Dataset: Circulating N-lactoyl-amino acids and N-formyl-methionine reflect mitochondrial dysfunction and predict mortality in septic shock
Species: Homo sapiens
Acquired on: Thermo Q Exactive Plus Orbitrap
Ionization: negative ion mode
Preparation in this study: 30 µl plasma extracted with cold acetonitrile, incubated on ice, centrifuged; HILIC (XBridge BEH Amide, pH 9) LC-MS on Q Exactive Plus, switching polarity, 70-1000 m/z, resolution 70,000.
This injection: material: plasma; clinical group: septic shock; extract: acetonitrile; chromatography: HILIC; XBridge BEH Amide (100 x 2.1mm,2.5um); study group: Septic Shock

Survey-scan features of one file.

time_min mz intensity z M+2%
11.10 89.025 1.6e6 - -
11.23 96.970 1.6e6 - -
11.25 89.025 1.7e6 - -
11.32 96.970 1.5e6 - -
11.58 89.025 1.7e6 - -
11.71 89.025 1.7e6 - -
11.73 172.958 2.7e6 - -
11.91 96.970 1.4e6 - -
12.04 96.970 1.3e6 - -
12.24 89.025 1.6e6 - -
12.61 172.958 2.9e6 - -
12.74 89.025 1.6e6 - -
12.76 172.958 3.0e6 - -
13.42 89.025 1.5e6 - -
13.47 194.906 5.5e6 - -
13.67 172.958 3.7e6 - -
13.73 89.025 1.6e6 - -
13.89 116.929 3.3e6 - -
13.97 89.025 1.6e6 - -
14.19 89.025 1.6e6 - -
14.26 255.233 1.2e6 1 -
14.30 172.958 5.4e6 - -
14.46 172.958 5.7e6 - -
14.81 116.929 3.3e6 - -
14.87 315.042 1.2e6 1 2
14.89 94.981 1.3e6 - -
14.96 208.935 1.1e6 - -
15.16 94.981 1.9e6 - -
15.38 94.981 2.2e6 1 4
